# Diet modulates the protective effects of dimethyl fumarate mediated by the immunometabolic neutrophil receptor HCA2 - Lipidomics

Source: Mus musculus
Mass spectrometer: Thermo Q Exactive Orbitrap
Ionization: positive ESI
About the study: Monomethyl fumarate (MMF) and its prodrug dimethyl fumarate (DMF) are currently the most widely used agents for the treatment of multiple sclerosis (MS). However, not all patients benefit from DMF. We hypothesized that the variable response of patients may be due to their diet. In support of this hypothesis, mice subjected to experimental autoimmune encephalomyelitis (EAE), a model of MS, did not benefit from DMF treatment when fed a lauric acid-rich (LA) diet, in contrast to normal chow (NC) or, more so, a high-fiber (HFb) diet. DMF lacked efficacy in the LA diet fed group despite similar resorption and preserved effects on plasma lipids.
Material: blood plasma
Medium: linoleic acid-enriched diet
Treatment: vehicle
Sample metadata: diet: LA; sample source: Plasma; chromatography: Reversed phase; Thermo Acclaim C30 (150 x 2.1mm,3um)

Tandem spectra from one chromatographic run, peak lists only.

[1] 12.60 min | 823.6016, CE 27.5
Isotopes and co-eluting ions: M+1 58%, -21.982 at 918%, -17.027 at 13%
- 86.097 ... 18
- 87.100 ... 2
- 91.952 ... 13
- 146.982 ... 44
- 184.074 ... 100
- 185.077 ... 12
- 618.554 ... 8
- 640.539 ... 19
- 764.530 ... 3

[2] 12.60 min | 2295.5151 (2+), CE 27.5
- 334.134 ... 10
- 389.476 ... 11
- 412.669 ... 12
- 491.392 ... 10
- 506.832 ... 11
- 518.089 ... 11
- 629.548 ... 13
- 812.623 ... 100
- 813.627 ... 20
- 1885.417 ... 13
- 3885.009 ... 16

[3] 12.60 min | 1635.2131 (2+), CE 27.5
- 341.309 ... 11
- 627.537 ... 9
- 629.549 ... 8
- 639.533 ... 36
- 640.540 ... 13
- 651.534 ... 100
- 652.539 ... 44
- 763.529 ... 23
- 764.539 ... 20
- 775.528 ... 55
- 776.537 ... 26
- 822.606 ... 22
- 823.613 ... 24
- 834.602 ... 70
- 835.606 ... 34
- 1173.192 ... 9
- 1492.746 ... 11
- 2140.441 ... 10

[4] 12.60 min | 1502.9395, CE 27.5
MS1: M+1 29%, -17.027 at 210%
- 126.056 ... 21
- 138.056 ... 28
- 144.067 ... 23
- 186.077 ... 68
- 187.082 ... 15
- 204.087 ... 100
- 205.090 ... 38
- 206.091 ... 8
- 249.171 ... 8
- 264.269 ... 69
- 265.272 ... 47
- 266.276 ... 10
- 290.088 ... 14
- 308.139 ... 8
- 631.619 ... 13
- 780.991 ... 9
- 836.098 ... 9
- 973.978 ... 8

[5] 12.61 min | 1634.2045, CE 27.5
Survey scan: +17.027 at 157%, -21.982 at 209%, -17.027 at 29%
- 146.982 ... 45
- 184.074 ... 27
- 200.760 ... 7
- 211.068 ... 6
- 323.473 ... 6
- 341.307 ... 12
- 532.107 ... 6
- 617.558 ... 8
- 624.572 ... 15
- 639.534 ... 42
- 651.535 ... 100
- 652.540 ... 19
- 748.567 ... 11
- 763.528 ... 21
- 775.528 ... 35
- 822.599 ... 16
- 834.603 ... 37
- 1535.583 ... 8

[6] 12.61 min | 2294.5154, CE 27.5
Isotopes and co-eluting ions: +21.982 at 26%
- 184.074 ... 100
- 210.530 ... 4
- 261.293 ... 4
- 276.523 ... 4
- 576.596 ... 7
- 596.625 ... 6
- 651.537 ... 8
- 1502.592 ... 7
- 1970.005 ... 7

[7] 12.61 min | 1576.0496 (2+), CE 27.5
- 320.444 ... 4
- 341.308 ... 4
- 485.047 ... 3
- 651.535 ... 56
- 652.542 ... 11
- 687.541 ... 4
- 775.527 ... 34
- 776.532 ... 10
- 834.600 ... 38
- 835.605 ... 14
- 927.743 ... 4
- 994.723 ... 5
- 1197.803 ... 100
- 1198.801 ... 43
- 1199.806 ... 8
- 1461.944 ... 5
- 1504.883 ... 7

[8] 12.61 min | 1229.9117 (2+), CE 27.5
- 184.074 ... 81
- 611.628 ... 8
- 627.536 ... 18
- 628.532 ... 9
- 630.551 ... 10
- 651.534 ... 100
- 652.536 ... 58
- 653.548 ... 11
- 730.957 ... 9
- 775.528 ... 31
- 776.528 ... 21
- 777.536 ... 10
- 812.612 ... 17
- 813.625 ... 9
- 834.602 ... 41
- 835.605 ... 28
- 836.610 ... 15
- 1743.351 ... 10

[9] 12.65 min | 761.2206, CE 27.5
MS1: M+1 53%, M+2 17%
- 73.047 ... 6
- 91.058 ... 12
- 167.056 ... 15
- 168.056 ... 4
- 184.074 ... 100
- 185.078 ... 8
- 225.043 ... 4
- 239.096 ... 8
- 240.098 ... 5
- 299.063 ... 16
- 300.063 ... 14
- 301.060 ... 14
- 302.060 ... 6
- 356.073 ... 4
- 359.030 ... 7
- 360.030 ... 8
- 361.027 ... 10
- 362.027 ... 5

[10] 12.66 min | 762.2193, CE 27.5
- 86.097 ... 4
- 184.074 ... 100

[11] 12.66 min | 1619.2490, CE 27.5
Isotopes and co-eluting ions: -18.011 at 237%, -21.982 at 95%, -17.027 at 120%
- 146.982 ... 19
- 161.412 ... 3
- 184.074 ... 12
- 190.519 ... 3
- 190.536 ... 4
- 237.101 ... 4
- 263.418 ... 4
- 299.828 ... 5
- 321.433 ... 5
- 341.303 ... 5
- 418.604 ... 5
- 624.572 ... 100
- 651.534 ... 53
- 748.565 ... 75
- 775.531 ... 22
- 807.640 ... 21
- 834.606 ... 18
- 959.448 ... 7

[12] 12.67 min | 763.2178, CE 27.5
- 86.097 ... 4
- 184.074 ... 100
- 185.077 ... 6

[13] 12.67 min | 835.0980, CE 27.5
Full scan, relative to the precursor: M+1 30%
- 71.086 ... 4
- 86.097 ... 46
- 91.951 ... 12
- 109.101 ... 3
- 145.035 ... 3
- 146.982 ... 100
- 184.073 ... 4
- 341.307 ... 16
- 491.254 ... 5
- 629.552 ... 14
- 651.424 ... 5
- 651.535 ... 91
- 652.537 ... 16
- 742.420 ... 3
- 775.519 ... 10
- 776.526 ... 5
- 805.245 ... 3

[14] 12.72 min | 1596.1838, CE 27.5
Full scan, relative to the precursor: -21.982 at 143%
- 146.982 ... 85
- 184.075 ... 19
- 198.091 ... 12
- 579.539 ... 15
- 601.517 ... 42
- 624.571 ... 33
- 625.578 ... 17
- 627.539 ... 11
- 628.535 ... 10
- 629.562 ... 10
- 651.534 ... 100
- 725.507 ... 31
- 748.570 ... 25
- 749.568 ... 12
- 775.529 ... 42
- 784.585 ... 34
- 810.605 ... 10
- 834.605 ... 41

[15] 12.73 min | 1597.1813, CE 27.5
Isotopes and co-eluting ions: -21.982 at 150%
- 146.982 ... 94
- 184.074 ... 100
- 198.089 ... 15
- 579.542 ... 16
- 580.541 ... 15
- 601.519 ... 27
- 602.523 ... 17
- 624.572 ... 15
- 627.531 ... 14
- 651.536 ... 71
- 652.538 ... 39
- 725.515 ... 20
- 775.525 ... 25
- 776.538 ... 19
- 784.592 ... 15
- 810.607 ... 16
- 834.607 ... 16
- 835.603 ... 18

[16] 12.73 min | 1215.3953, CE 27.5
- 86.096 ... 70
- 91.948 ... 38
- 91.954 ... 41
- 146.982 ... 100
- 173.875 ... 13
- 216.116 ... 13
- 294.359 ... 13
- 624.576 ... 69
- 627.526 ... 23
- 629.541 ... 17
- 651.529 ... 80
- 694.500 ... 13
- 715.829 ... 14
- 748.565 ... 28
- 760.464 ... 17
- 775.525 ... 41

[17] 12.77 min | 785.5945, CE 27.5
- 86.097 ... 5
- 146.982 ... 4
- 184.074 ... 100

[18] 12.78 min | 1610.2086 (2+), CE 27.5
- 605.549 ... 23
- 624.576 ... 16
- 627.531 ... 68
- 628.540 ... 16
- 639.539 ... 36
- 651.534 ... 40
- 751.529 ... 72
- 752.535 ... 16
- 763.530 ... 19
- 775.532 ... 30
- 810.600 ... 100
- 811.610 ... 29
- 812.607 ... 15
- 822.611 ... 15
- 834.609 ... 28
- 835.612 ... 22
- 1702.914 ... 14
- 3210.835 ... 16

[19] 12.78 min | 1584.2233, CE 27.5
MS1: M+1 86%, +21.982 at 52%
- 146.982 ... 34
- 182.861 ... 5
- 184.074 ... 100
- 189.347 ... 5
- 223.458 ... 5
- 276.939 ... 6
- 333.047 ... 6
- 592.969 ... 7
- 598.559 ... 12
- 601.525 ... 10
- 605.557 ... 8
- 627.540 ... 18
- 628.538 ... 10
- 722.551 ... 11
- 748.576 ... 8
- 751.529 ... 9
- 810.611 ... 20
- 1195.875 ... 8

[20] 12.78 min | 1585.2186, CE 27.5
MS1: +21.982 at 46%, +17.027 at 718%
- 146.982 ... 55
- 184.074 ... 100
- 198.089 ... 10
- 504.349 ... 8
- 601.521 ... 16
- 605.556 ... 17
- 627.534 ... 48
- 628.538 ... 11
- 722.555 ... 9
- 751.525 ... 29
- 752.530 ... 10
- 810.603 ... 25
- 811.602 ... 8
- 812.609 ... 9
- 836.830 ... 7
- 985.261 ... 9
- 1266.589 ... 8
- 1292.783 ... 7

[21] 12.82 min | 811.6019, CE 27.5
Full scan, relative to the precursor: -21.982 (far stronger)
- 71.086 ... 2
- 81.070 ... 2
- 86.097 ... 28
- 87.100 ... 3
- 91.950 ... 3
- 95.086 ... 3
- 97.102 ... 2
- 146.982 ... 100
- 147.986 ... 4
- 184.074 ... 43
- 605.552 ... 3
- 606.556 ... 16
- 627.537 ... 5
- 628.538 ... 32
- 752.530 ... 7
- 811.605 ... 4

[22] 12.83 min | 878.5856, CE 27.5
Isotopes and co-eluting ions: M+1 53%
- 81.070 ... 3
- 86.097 ... 30
- 90.067 ... 3
- 91.953 ... 23
- 95.086 ... 2
- 112.133 ... 3
- 117.125 ... 2
- 144.036 ... 3
- 146.982 ... 100
- 195.118 ... 3
- 303.033 ... 3
- 546.662 ... 3
- 586.963 ... 3
- 605.556 ... 27
- 627.534 ... 73
- 692.405 ... 3
- 751.528 ... 34
- 810.598 ... 31

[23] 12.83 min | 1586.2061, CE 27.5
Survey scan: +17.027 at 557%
- 146.982 ... 61
- 184.074 ... 100
- 198.090 ... 8
- 579.541 ... 8
- 601.522 ... 13
- 602.528 ... 7
- 605.555 ... 26
- 606.558 ... 12
- 627.535 ... 65
- 628.538 ... 28
- 725.518 ... 11
- 726.520 ... 6
- 751.529 ... 39
- 752.534 ... 13
- 784.587 ... 12
- 785.593 ... 7
- 810.599 ... 38
- 811.600 ... 18

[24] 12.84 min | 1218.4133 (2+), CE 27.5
- 605.554 ... 39
- 627.532 ... 93
- 628.532 ... 83
- 653.551 ... 46
- 654.556 ... 43
- 751.528 ... 100
- 752.532 ... 53
- 777.548 ... 25
- 778.553 ... 20
- 810.602 ... 79
- 811.599 ... 63
- 812.605 ... 28
- 836.618 ... 41
- 837.624 ... 42
- 1317.034 ... 19
- 1744.898 ... 23
- 2038.669 ... 25
- 2422.687 ... 20

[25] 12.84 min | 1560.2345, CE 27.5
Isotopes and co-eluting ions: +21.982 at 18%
- 184.074 ... 100
- 283.497 ... 2
- 293.648 ... 3
- 337.609 ... 2
- 351.055 ... 3
- 557.734 ... 2
- 628.163 ... 3
- 640.503 ... 2
- 772.632 ... 3

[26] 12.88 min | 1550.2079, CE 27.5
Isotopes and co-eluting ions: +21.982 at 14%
- 125.000 ... 2
- 184.074 ... 100
- 762.606 ... 3
- 788.617 ... 3

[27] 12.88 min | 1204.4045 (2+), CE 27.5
- 198.089 ... 4
- 467.254 ... 5
- 605.552 ... 30
- 606.556 ... 10
- 627.425 ... 2
- 627.535 ... 100
- 628.538 ... 31
- 751.387 ... 2
- 751.527 ... 70
- 752.532 ... 25
- 810.601 ... 94
- 811.604 ... 35
- 812.603 ... 2

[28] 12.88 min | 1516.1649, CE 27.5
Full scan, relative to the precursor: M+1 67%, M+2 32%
- 125.000 ... 2
- 148.614 ... 2
- 184.074 ... 100
- 788.618 ... 4

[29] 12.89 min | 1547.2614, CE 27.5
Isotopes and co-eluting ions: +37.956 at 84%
- 125.000 ... 4
- 184.074 ... 100
- 358.026 ... 2
- 788.622 ... 3
- 1383.627 ... 3

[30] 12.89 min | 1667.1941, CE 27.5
- 146.982 ... 70
- 148.252 ... 12
- 149.963 ... 13
- 216.071 ... 18
- 218.538 ... 15
- 356.041 ... 18
- 435.544 ... 20
- 509.638 ... 22
- 605.558 ... 44
- 627.537 ... 100
- 628.539 ... 45
- 652.506 ... 25
- 751.533 ... 29
- 752.535 ... 54
- 810.604 ... 78
- 811.607 ... 31
- 1337.109 ... 38
- 1502.334 ... 29
